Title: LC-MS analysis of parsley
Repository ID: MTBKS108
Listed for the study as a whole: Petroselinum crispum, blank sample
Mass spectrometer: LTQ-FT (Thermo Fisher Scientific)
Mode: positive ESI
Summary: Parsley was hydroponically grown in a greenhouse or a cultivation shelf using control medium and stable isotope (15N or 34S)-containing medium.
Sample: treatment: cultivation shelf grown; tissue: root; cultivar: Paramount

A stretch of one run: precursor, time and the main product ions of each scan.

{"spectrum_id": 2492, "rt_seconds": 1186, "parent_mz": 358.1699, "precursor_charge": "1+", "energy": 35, "productMz": [324.8399, 342.9232, 341.7835, 294.1779, 271.1763, 198.0165, 337.2832, 296.2859], "int": [1000, 851, 201, 166, 70, 68, 52, 45]}

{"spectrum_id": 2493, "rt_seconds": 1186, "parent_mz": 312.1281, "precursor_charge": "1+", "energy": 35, "productMz": [183.0169, 270.9897, 164.8926, 130.0263, 146.9379], "int": [1000, 97, 83, 65, 61]}

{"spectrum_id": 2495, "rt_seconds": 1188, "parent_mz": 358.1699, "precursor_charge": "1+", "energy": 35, "productMz": [294.9510, 340.8774, 258.8974, 208.8756, 258.2078, 340.0516], "int": [1000, 609, 220, 115, 45, 43]}

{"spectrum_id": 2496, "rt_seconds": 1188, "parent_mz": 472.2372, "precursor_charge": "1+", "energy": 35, "productMz": [264.2918, 426.1464, 294.9611, 240.8389], "int": [1000, 728, 573, 254]}

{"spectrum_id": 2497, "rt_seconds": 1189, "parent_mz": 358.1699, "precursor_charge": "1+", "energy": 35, "productMz": [324.8109, 342.8715, 294.2322, 297.0058, 342.1940, 314.2137, 197.9054], "int": [1000, 696, 145, 127, 92, 76, 45]}

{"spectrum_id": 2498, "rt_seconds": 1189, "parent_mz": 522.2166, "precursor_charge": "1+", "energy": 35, "productMz": [181.9780, 394.0168, 183.0868, 396.4853, 345.0961, 164.8793, 364.2703, 391.1042], "int": [1000, 424, 417, 88, 88, 85, 69, 57]}

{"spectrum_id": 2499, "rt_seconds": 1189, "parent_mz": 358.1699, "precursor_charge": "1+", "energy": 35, "productMz": [295.7946, 341.8307, 313.0522, 259.0502, 259.9265, 341.2126, 208.8957, 218.0261, 209.8329], "int": [1000, 446, 383, 203, 177, 158, 109, 65, 47]}

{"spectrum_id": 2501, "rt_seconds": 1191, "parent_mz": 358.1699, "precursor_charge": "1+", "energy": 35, "productMz": [294.9172, 340.8519, 258.9409, 208.9532, 258.2446, 339.9410, 114.9612], "int": [1000, 615, 247, 98, 92, 83, 48]}

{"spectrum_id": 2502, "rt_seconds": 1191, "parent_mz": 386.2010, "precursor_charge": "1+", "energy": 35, "productMz": [294.9051, 340.2899, 368.1153, 365.9357, 280.9522, 376.9510, 291.1570, 325.2293], "int": [1000, 544, 444, 380, 244, 191, 140, 126]}

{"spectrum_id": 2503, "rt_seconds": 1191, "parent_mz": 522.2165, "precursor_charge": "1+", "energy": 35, "productMz": [181.9946, 395.0626, 165.0458, 419.9628, 442.9415, 183.1617], "int": [1000, 373, 102, 48, 43, 42]}

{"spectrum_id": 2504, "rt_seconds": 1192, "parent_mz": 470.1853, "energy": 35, "productMz": [424.2520, 452.0973, 448.1543, 340.1609, 341.1829, 323.1240, 319.3068, 261.2131], "int": [1000, 884, 590, 585, 384, 353, 310, 207]}

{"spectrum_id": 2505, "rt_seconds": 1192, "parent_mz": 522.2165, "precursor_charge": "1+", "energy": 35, "productMz": [182.0951, 394.0004, 183.0726, 390.7009, 165.0203, 364.2291, 393.1347, 345.0786, 344.0380, 352.7504], "int": [1000, 770, 763, 215, 160, 110, 106, 86, 79, 75]}

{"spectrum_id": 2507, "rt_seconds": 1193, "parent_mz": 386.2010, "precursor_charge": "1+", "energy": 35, "productMz": [294.8296, 366.0699, 368.1666, 314.1917, 209.0334, 327.1847, 115.0648, 339.0970, 362.9196], "int": [1000, 730, 389, 183, 183, 134, 122, 86, 73]}

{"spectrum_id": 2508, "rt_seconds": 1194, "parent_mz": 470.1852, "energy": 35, "productMz": [262.1061, 386.3487, 434.0896, 288.0007, 407.7588, 341.0711, 401.1489], "int": [1000, 899, 684, 636, 580, 527, 491]}

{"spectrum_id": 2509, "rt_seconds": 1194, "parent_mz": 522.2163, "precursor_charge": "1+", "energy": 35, "productMz": [182.1199, 395.0667, 164.8461, 393.8975, 354.2178, 184.0909], "int": [1000, 306, 94, 76, 65, 51]}

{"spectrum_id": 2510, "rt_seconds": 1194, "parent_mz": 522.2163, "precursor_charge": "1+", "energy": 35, "productMz": [182.1795, 394.0438, 183.1290, 165.0294, 353.2656, 364.3043, 419.2024, 391.0656, 505.4285, 463.9072], "int": [1000, 742, 536, 224, 191, 171, 102, 102, 69, 61]}

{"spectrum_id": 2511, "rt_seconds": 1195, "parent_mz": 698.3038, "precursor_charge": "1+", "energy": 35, "productMz": [662.8773, 566.0482, 515.0076, 638.5102], "int": [1000, 800, 737, 736]}

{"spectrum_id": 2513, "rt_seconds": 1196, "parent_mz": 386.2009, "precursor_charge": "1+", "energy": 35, "productMz": [367.9274, 369.1710, 253.9164, 259.0265, 365.9110, 294.9016, 363.1195, 322.7319, 205.1796, 240.8180], "int": [1000, 485, 437, 422, 406, 340, 323, 243, 195, 178]}

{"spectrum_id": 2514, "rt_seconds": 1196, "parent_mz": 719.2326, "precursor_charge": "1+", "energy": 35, "productMz": [539.1109, 654.4957], "int": [1000, 652]}

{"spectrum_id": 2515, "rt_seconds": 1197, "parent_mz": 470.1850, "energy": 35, "productMz": [424.1895, 452.0110, 340.6829, 337.6086], "int": [1000, 780, 308, 197]}

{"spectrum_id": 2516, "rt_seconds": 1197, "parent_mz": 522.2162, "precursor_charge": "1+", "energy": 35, "productMz": [181.9483, 394.9943, 164.9940, 442.4465], "int": [1000, 276, 115, 85]}

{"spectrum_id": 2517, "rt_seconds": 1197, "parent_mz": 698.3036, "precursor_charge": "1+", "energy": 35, "productMz": [650.2454, 608.9453, 415.8405, 480.1799], "int": [1000, 609, 394, 288]}

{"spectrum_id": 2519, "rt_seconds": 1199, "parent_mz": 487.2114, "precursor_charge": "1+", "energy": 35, "productMz": [396.9111, 146.9371, 469.9776, 441.0665, 276.7036, 336.8749, 358.2557, 469.0716, 325.2305, 429.3546], "int": [1000, 431, 376, 355, 351, 326, 302, 276, 276, 252]}

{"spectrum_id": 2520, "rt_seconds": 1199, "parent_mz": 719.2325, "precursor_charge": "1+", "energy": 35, "productMz": [587.1505, 637.7809, 699.4186], "int": [1000, 800, 739]}

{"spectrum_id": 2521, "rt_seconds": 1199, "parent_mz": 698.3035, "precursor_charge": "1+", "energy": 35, "productMz": [510.2157, 564.5743, 477.1943, 633.8218], "int": [1000, 442, 349, 348]}

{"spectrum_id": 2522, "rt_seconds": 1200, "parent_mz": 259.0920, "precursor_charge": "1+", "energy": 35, "productMz": [129.9765], "int": [1000]}

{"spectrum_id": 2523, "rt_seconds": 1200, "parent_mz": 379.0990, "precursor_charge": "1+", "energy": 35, "productMz": [363.2566, 218.9678, 249.0948, 200.9568, 345.0164, 335.1929, 251.1101, 320.9930, 316.1790, 339.9556], "int": [1000, 550, 406, 374, 290, 287, 226, 226, 164, 132]}

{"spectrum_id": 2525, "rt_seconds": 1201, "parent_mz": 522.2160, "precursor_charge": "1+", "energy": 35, "productMz": [181.9547, 165.0188], "int": [1000, 206]}

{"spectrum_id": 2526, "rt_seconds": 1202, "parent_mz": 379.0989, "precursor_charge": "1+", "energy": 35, "productMz": [361.1169, 305.2787, 369.4039, 247.0654, 332.9175, 156.1415, 362.0824, 244.2527, 343.2801, 262.8782], "int": [1000, 472, 443, 331, 253, 174, 160, 158, 150, 150]}

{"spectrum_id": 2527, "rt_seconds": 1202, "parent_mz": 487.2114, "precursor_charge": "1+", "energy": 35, "productMz": [396.9799, 423.1725, 307.0159, 446.6599, 446.0364, 404.4150, 469.3956], "int": [1000, 132, 90, 77, 76, 69, 62]}

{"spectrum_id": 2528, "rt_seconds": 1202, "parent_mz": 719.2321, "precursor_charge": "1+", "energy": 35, "productMz": [395.1075], "int": [1000]}

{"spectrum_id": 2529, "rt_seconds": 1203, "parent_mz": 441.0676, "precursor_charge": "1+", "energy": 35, "productMz": [395.0341, 312.1929, 422.6804, 169.0420, 286.2363, 423.4769, 412.9590, 336.1833, 337.1499], "int": [1000, 718, 668, 565, 360, 309, 283, 258, 257]}

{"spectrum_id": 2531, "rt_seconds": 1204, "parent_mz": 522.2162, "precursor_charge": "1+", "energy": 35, "productMz": [182.0524, 165.0053], "int": [1000, 155]}

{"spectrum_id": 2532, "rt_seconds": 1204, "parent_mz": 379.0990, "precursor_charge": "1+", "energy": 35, "productMz": [360.9902, 305.3137, 288.1735, 333.0713, 319.2828, 364.9506, 155.9632, 362.1029, 202.9941, 369.2202], "int": [1000, 659, 368, 259, 216, 206, 205, 197, 173, 173]}

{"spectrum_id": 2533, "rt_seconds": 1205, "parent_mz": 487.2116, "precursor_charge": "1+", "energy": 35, "productMz": [396.9448, 469.0099, 353.2577, 375.1057, 306.8500, 358.3477, 289.0893, 428.6514], "int": [1000, 395, 330, 251, 185, 160, 160, 119]}

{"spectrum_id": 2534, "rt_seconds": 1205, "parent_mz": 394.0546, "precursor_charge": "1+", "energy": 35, "productMz": [364.0775, 348.0439], "int": [1000, 52]}

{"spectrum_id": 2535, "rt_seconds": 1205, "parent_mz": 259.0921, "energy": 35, "productMz": [129.9768], "int": [1000]}

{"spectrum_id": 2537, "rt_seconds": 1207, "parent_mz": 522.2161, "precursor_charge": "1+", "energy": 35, "productMz": [182.0905, 164.9870, 352.1306], "int": [1000, 138, 48]}

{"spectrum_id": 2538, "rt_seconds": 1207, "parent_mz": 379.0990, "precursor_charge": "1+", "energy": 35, "productMz": [361.1527, 305.2672, 334.2086, 337.8544, 356.0334, 247.1994, 369.4071, 249.9693, 333.2831, 129.0037], "int": [1000, 474, 291, 234, 167, 142, 125, 100, 100, 93]}

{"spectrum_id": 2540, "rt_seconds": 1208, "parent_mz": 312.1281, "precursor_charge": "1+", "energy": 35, "productMz": [183.0014, 271.0176, 165.0674, 129.9840, 146.9613], "int": [1000, 127, 83, 57, 57]}

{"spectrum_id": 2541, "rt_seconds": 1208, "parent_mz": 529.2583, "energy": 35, "productMz": [395.1252], "int": [1000]}

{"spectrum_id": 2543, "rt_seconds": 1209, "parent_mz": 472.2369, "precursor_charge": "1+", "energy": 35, "productMz": [264.3214, 454.5306, 294.9911, 374.3525, 339.6697, 229.2731, 310.0850, 364.3961], "int": [1000, 463, 308, 270, 250, 231, 175, 173]}

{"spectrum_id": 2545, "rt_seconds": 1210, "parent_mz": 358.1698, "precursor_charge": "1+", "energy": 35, "productMz": [342.9052, 324.8470, 342.1435, 271.3046, 307.0121, 296.9513, 313.9883, 316.1858, 296.2184, 231.7557], "int": [1000, 867, 172, 137, 90, 90, 83, 71, 54, 52]}

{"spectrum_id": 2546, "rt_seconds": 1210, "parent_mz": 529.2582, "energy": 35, "productMz": [395.0494], "int": [1000]}

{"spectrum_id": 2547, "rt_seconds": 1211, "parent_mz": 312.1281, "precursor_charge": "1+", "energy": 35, "productMz": [183.0271, 270.9781, 165.0339, 146.9479, 129.9927], "int": [1000, 132, 72, 50, 44]}

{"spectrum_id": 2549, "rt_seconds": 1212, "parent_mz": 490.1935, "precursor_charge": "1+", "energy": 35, "productMz": [149.9840, 460.0326], "int": [1000, 101]}

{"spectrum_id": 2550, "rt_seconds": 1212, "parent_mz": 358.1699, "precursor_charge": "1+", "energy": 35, "productMz": [294.8568, 229.1552, 312.1737, 341.2024, 339.8287, 258.7862, 298.2759, 230.2072, 299.1422, 208.9317], "int": [1000, 737, 551, 438, 414, 302, 223, 90, 75, 71]}

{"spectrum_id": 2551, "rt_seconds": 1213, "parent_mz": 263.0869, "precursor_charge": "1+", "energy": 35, "productMz": [245.0301, 228.0015, 245.9316, 227.1857, 146.9970, 217.0503], "int": [1000, 651, 427, 223, 63, 45]}

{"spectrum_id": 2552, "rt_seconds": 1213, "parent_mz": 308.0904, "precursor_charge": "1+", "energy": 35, "productMz": [178.9464, 161.9497, 233.0288, 290.0739], "int": [1000, 260, 153, 63]}

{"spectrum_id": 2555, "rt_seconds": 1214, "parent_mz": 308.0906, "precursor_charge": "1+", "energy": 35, "productMz": [178.9611, 161.9720, 232.9807, 290.0797], "int": [1000, 258, 156, 64]}

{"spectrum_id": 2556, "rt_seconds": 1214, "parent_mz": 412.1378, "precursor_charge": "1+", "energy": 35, "productMz": [263.0478, 234.1298], "int": [1000, 46]}

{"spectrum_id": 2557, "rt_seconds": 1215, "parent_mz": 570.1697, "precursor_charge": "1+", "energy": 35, "productMz": [308.1365, 178.8999], "int": [1000, 47]}

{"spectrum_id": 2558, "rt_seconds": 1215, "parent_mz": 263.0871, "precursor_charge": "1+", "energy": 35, "productMz": [245.0683, 228.0039, 245.9752, 227.1778, 147.0678, 217.0351], "int": [1000, 631, 367, 212, 58, 41]}

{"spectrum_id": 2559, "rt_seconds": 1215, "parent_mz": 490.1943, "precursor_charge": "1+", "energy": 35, "productMz": [150.0337, 472.2134, 320.2728, 244.1693, 473.3695, 375.3671], "int": [1000, 148, 118, 87, 61, 53]}

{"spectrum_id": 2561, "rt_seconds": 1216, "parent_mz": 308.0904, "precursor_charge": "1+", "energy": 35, "productMz": [178.9790, 161.9848, 233.0080, 290.1271], "int": [1000, 254, 160, 55]}

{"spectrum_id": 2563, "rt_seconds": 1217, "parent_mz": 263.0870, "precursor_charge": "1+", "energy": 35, "productMz": [245.0450, 228.0156, 246.0045, 227.1891, 147.0685, 217.1081], "int": [1000, 638, 413, 218, 58, 42]}

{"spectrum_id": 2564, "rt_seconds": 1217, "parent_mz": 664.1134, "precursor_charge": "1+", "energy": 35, "productMz": [542.0488, 524.1904], "int": [1000, 819]}

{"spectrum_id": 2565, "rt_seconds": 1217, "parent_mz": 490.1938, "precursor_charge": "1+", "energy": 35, "productMz": [150.0828, 472.2874, 328.1318, 393.6612, 428.4684, 445.9912], "int": [1000, 382, 121, 114, 113, 93]}

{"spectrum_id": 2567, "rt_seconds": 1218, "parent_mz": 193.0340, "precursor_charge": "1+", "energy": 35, "productMz": [174.8636, 146.8717], "int": [1000, 69]}

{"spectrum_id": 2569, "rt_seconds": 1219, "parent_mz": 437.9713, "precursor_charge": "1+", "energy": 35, "productMz": [393.9658, 419.0340], "int": [1000, 52]}

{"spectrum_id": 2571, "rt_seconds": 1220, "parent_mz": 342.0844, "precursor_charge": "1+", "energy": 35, "productMz": [210.0338, 150.0464, 307.1143, 324.3215, 193.0264, 323.2712, 132.9884, 253.2682, 305.1582], "int": [1000, 994, 588, 205, 195, 177, 133, 59, 46]}

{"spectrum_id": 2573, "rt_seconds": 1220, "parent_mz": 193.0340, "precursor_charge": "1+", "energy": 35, "productMz": [174.9005, 146.8462], "int": [1000, 94]}

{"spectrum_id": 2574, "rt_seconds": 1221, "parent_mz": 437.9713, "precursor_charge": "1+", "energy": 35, "productMz": [393.9902], "int": [1000]}

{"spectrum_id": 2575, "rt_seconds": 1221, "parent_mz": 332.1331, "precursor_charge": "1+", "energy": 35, "productMz": [314.1859, 170.1397, 151.9807], "int": [1000, 79, 69]}

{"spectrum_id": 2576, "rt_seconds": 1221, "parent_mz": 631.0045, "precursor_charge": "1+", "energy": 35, "productMz": [439.0010], "int": [1000]}

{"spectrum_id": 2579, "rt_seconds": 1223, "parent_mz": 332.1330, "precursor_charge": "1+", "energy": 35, "productMz": [314.1783, 170.1009, 151.9489], "int": [1000, 82, 69]}

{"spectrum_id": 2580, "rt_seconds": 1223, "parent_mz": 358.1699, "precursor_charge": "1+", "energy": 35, "productMz": [295.0490, 340.3265, 341.0208, 258.7209, 229.2074, 298.1905, 208.8486, 339.1481, 170.0947, 226.0312], "int": [1000, 812, 447, 381, 286, 115, 107, 81, 52, 46]}

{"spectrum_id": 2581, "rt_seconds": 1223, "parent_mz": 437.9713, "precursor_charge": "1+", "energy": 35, "productMz": [394.0083], "int": [1000]}

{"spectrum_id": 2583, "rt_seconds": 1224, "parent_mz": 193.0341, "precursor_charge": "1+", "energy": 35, "productMz": [174.8366, 146.9879], "int": [1000, 84]}

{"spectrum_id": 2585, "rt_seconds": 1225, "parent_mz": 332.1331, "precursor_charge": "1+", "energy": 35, "productMz": [314.1613, 170.0441, 151.9942], "int": [1000, 87, 67]}

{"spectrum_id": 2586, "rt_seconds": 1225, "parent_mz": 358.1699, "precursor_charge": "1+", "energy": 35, "productMz": [295.0490, 341.0043, 340.2378, 258.8005, 294.3574, 229.1352, 208.9144, 298.2710, 114.9274], "int": [1000, 507, 349, 280, 226, 182, 136, 60, 49]}

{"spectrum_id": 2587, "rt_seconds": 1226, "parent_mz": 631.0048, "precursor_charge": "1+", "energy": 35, "productMz": [439.0803, 420.9865, 612.8987], "int": [1000, 68, 47]}

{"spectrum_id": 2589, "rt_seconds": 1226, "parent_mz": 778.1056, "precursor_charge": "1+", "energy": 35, "productMz": [438.1091, 747.8115, 585.7269, 542.2463], "int": [1000, 398, 232, 209]}

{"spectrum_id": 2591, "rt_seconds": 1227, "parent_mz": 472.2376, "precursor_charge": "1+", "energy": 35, "productMz": [264.1429, 454.3797, 339.8104, 391.1707, 453.3453, 295.2524], "int": [1000, 272, 245, 209, 123, 123]}

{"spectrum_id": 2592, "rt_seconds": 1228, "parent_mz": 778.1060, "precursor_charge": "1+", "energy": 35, "productMz": [438.1497, 608.1411, 681.7411, 760.1303, 586.3282, 588.1813, 542.4462, 598.6291], "int": [1000, 725, 603, 601, 446, 359, 359, 318]}

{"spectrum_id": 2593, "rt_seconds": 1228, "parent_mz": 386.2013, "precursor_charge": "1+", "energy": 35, "productMz": [182.0457, 295.0609, 368.3239, 240.9386, 339.3942, 340.8398, 327.2997, 254.2095], "int": [1000, 782, 361, 321, 165, 154, 109, 66]}

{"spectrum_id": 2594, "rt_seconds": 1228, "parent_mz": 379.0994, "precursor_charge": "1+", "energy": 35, "productMz": [361.1182, 247.0547, 250.0928, 305.3112, 360.4167, 362.4414, 231.0521, 271.9165, 351.1306, 333.3087], "int": [1000, 725, 586, 492, 378, 263, 207, 196, 184, 116]}

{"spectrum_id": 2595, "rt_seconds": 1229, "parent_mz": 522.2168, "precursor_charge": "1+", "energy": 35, "productMz": [182.0893, 164.9999], "int": [1000, 164]}

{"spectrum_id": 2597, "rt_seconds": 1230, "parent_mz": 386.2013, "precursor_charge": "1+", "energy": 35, "productMz": [294.9669, 259.1825, 376.8041, 351.2303, 209.1477, 367.2675, 314.0522, 257.8676], "int": [1000, 384, 187, 169, 150, 131, 112, 112]}

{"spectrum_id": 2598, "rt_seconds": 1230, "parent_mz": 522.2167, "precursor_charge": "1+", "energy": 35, "productMz": [182.1205, 164.9126], "int": [1000, 165]}

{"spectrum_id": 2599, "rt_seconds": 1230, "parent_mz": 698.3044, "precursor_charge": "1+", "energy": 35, "productMz": [680.2779, 489.6877, 528.2321], "int": [1000, 643, 584]}

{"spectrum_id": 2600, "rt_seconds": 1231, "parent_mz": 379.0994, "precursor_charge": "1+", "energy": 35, "productMz": [361.0792, 317.2163, 247.1822, 351.1441, 334.9280, 244.8531, 333.9731, 360.1948, 322.0242, 134.0553], "int": [1000, 300, 292, 200, 143, 77, 65, 64, 51, 51]}

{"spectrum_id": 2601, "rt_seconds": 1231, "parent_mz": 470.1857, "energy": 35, "productMz": [274.0003, 452.0288, 386.1711, 434.0430, 372.2849, 172.0932, 256.1176, 190.9729, 338.9340, 237.1496], "int": [1000, 521, 280, 277, 190, 178, 164, 139, 126, 100]}

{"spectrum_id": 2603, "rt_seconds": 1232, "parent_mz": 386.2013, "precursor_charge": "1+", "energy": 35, "productMz": [182.0433, 295.1792, 258.8575, 340.1234, 337.1737, 178.0437, 341.3618, 366.2769, 281.7206, 298.2985], "int": [1000, 618, 515, 335, 168, 168, 157, 134, 134, 134]}

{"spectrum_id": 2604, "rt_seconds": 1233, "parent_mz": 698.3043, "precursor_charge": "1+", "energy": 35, "productMz": [505.1951, 506.3021, 278.3151, 458.6630], "int": [1000, 625, 618, 428]}

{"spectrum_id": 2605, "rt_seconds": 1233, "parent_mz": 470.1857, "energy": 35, "productMz": [452.1963, 291.3167, 424.0441, 335.1323, 416.4725, 424.9367], "int": [1000, 424, 244, 244, 242, 138]}

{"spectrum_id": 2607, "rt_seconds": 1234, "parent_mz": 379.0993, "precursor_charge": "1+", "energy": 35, "productMz": [361.0869, 305.1431, 246.8825, 334.2398, 187.1853, 235.0740, 276.9850, 123.1047, 335.1709, 304.3022], "int": [1000, 172, 157, 142, 102, 71, 60, 60, 52, 52]}

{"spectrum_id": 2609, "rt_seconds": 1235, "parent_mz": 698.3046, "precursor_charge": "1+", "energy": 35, "productMz": [668.3450, 558.5863, 622.3291], "int": [1000, 927, 529]}

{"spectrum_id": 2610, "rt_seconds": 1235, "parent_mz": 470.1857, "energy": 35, "productMz": [452.2185, 273.9762, 444.3275, 340.3844, 424.2632, 377.7905, 435.2035, 208.8200], "int": [1000, 853, 470, 446, 425, 422, 210, 189]}

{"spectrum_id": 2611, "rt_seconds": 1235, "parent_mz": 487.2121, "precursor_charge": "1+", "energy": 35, "productMz": [397.0483, 420.5085, 469.5436, 467.0514, 314.9789], "int": [1000, 821, 668, 599, 482]}

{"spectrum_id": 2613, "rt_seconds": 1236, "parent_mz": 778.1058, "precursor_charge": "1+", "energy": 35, "productMz": [460.6737, 541.0529, 437.9029, 542.0953], "int": [1000, 999, 763, 518]}

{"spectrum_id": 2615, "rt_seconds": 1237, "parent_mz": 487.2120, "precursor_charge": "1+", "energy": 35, "productMz": [425.8772, 469.3053, 441.6559, 311.3045, 295.3119], "int": [1000, 624, 540, 453, 384]}

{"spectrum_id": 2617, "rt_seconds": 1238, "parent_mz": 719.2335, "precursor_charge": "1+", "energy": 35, "productMz": [527.0811, 503.8962, 587.1718, 288.7361, 365.0293], "int": [1000, 378, 351, 268, 268]}

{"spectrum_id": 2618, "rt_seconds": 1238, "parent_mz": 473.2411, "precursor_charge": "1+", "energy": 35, "productMz": [368.7434, 343.9408, 301.9869, 264.2694, 341.0886, 369.3895, 454.4489, 415.2570, 427.0519, 324.9866], "int": [1000, 526, 503, 400, 397, 370, 344, 331, 243, 224]}

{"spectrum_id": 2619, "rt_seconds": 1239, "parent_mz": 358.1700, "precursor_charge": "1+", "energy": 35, "productMz": [295.8856, 341.3056, 295.1749, 259.7983, 342.0645, 294.2449, 297.0045, 349.7690, 106.0543, 270.7840], "int": [1000, 818, 371, 325, 203, 158, 138, 134, 99, 87]}

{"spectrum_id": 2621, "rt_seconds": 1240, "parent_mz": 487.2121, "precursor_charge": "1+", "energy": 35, "productMz": [421.0936, 146.9159, 397.2719, 423.2390], "int": [1000, 879, 619, 323]}

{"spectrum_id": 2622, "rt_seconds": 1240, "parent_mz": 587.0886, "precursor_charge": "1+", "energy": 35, "productMz": [395.0360, 455.1614, 365.1218], "int": [1000, 127, 89]}

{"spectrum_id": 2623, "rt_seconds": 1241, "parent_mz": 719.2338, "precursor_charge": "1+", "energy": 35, "productMz": [395.2050, 527.0912, 571.6440, 587.0895, 491.1991], "int": [1000, 563, 563, 462, 395]}

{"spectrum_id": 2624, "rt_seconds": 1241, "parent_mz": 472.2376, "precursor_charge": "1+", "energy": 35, "productMz": [368.7808, 455.1242, 264.2709, 396.2341, 296.1588, 265.1540, 406.0175, 297.2636, 259.1021, 453.1371], "int": [1000, 557, 317, 304, 213, 190, 121, 113, 106, 98]}

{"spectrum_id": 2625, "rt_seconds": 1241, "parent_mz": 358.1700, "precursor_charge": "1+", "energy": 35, "productMz": [296.0868, 341.7341, 294.2697, 295.2739, 341.1221, 312.9465, 185.0622, 252.9438, 197.1046, 259.8236], "int": [1000, 963, 407, 273, 217, 154, 135, 119, 108, 93]}
